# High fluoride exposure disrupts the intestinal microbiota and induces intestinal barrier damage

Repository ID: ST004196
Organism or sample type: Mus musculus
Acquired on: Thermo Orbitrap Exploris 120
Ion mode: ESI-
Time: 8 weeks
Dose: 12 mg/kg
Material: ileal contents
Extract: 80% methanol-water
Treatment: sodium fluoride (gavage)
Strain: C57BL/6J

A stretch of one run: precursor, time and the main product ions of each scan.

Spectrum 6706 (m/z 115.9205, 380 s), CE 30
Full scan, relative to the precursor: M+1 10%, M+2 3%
m/z	Height (%)
99.926	4
115.920	100

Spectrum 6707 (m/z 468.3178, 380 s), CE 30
m/z	Height (%)
60.973	12
61.988	22
84.939	15
96.960	19
98.956	44
100.933	41
116.928	100
117.929	25
343.252	13
424.294	34

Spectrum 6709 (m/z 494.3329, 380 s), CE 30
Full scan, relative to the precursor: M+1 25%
m/z	Height (%)
61.988	100
96.960	6
111.076	3
116.928	20
132.878	3
152.995	4
225.008	3
283.264	16
297.278	28
365.296	3
421.142	7
436.260	3

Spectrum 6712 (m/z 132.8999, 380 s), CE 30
m/z	Height (%)
100.933	23
115.920	100
116.920	3
132.900	98

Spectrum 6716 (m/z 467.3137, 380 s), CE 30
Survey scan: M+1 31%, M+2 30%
m/z	Height (%)
51.921	8
51.924	17
84.939	17
96.960	46
98.956	35
98.964	6
100.933	34
116.928	100
152.996	10
405.282	9
423.293	31
431.336	6
449.271	10

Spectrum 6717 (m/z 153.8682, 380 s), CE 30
m/z	Height (%)
153.868	100

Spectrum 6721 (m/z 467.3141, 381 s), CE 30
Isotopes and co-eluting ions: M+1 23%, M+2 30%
m/z	Height (%)
61.988	9
80.965	4
82.879	4
98.956	9
100.933	64
101.933	5
102.932	4
116.928	24
117.929	16
118.927	10
137.899	4
141.146	3
152.995	12
156.894	4
179.802	4
195.007	4
227.032	6
241.217	100
245.043	4
255.233	12
322.077	4
387.286	5
402.229	9
406.922	4
423.282	5
425.297	12
431.336	7
451.277	4

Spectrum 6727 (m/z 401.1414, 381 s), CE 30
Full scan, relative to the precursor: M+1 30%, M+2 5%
m/z	Height (%)
84.939	9
99.926	100
100.933	59
114.949	2
116.928	53
124.007	3
126.949	8
127.957	8
128.965	6
142.944	3
171.946	2
211.006	4
212.985	3
233.998	3
235.006	5
253.016	7
266.024	4
275.037	3
292.038	2
293.048	3
296.051	2
306.055	2
365.120	12
383.130	8
401.141	28

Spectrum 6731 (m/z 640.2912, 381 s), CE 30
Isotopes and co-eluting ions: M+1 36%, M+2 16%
m/z	Height (%)
116.928	100

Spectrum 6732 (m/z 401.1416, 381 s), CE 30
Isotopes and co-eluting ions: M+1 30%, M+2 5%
m/z	Height (%)
84.938	8
85.939	3
99.926	57
100.926	29
100.934	37
101.934	16
116.928	32
117.929	15
124.007	100
126.949	3
127.957	2
128.966	3
235.003	2
236.007	3
253.016	3
254.018	4
257.022	2
266.024	2
267.028	2
276.041	3
293.045	2
366.124	13
384.133	6

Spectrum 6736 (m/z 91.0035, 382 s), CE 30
m/z	Height (%)
44.998	100

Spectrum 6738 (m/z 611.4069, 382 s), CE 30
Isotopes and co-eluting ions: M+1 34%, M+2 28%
m/z	Height (%)
100.934	28
116.929	38
237.223	33
257.893	19
297.242	69
308.296	48
313.236	75
375.675	21
461.075	21
465.303	57
550.420	78
551.422	57
564.534	100
565.538	71

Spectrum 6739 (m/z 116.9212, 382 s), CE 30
m/z	Height (%)
99.926	100

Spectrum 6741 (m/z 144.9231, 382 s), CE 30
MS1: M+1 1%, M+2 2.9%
m/z	Height (%)
100.933	100

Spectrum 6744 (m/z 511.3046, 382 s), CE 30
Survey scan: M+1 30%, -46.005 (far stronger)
m/z	Height (%)
69.888	8
69.892	7
96.959	10
100.933	28
103.978	7
116.928	15
283.264	100
284.264	24
285.267	20
443.298	9

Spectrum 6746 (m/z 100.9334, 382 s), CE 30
m/z	Height (%)
99.925	1
100.933	100

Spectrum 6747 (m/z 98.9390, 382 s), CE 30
m/z	Height (%)
97.931	1
98.939	100

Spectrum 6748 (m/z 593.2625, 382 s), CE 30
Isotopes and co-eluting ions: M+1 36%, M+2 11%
m/z	Height (%)
99.926	2
100.934	2
113.025	3
116.928	100
117.929	2
279.233	4
280.236	4
309.278	7
311.223	6
312.226	5
330.236	2
417.338	2

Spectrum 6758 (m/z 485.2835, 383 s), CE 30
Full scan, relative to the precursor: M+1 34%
m/z	Height (%)
53.921	4
67.050	1
73.976	1
100.933	20
101.933	1
116.928	19
405.210	1
467.259	1
485.281	100

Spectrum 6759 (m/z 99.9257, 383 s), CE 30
m/z	Height (%)
83.931	3
99.926	100

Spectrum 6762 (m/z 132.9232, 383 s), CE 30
m/z	Height (%)
100.933	22
115.920	100
116.920	3
132.923	40

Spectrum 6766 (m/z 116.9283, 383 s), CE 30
m/z	Height (%)
99.926	1
116.928	100

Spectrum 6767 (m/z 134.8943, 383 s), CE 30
m/z	Height (%)
134.868	2
134.894	100
134.922	1

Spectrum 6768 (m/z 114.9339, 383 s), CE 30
m/z	Height (%)
71.013	1
97.931	2
99.926	4
114.934	100

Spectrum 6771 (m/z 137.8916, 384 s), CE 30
m/z	Height (%)
93.034	1
137.891	100

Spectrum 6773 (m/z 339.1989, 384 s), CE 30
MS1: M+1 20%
m/z	Height (%)
94.059	1
95.049	1
98.938	1
116.929	1
146.938	1
304.178	1
339.199	100

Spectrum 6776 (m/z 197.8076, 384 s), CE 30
m/z	Height (%)
160.842	23
162.839	61
197.808	100

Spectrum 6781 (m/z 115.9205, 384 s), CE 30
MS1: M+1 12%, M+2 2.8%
m/z	Height (%)
99.926	4
115.920	100

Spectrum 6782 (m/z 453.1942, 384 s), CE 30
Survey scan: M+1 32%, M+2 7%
m/z	Height (%)
71.014	8
99.926	2
100.933	83
101.934	2
110.954	6
116.928	76
126.949	3
128.965	3
144.960	3
154.944	78
172.954	100
279.232	8
363.161	6
379.156	5
407.279	17
435.257	4

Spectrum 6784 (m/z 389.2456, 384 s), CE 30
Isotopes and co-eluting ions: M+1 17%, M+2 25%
m/z	Height (%)
87.470	100
153.591	95
184.026	91
214.740	95
216.874	88
226.646	85
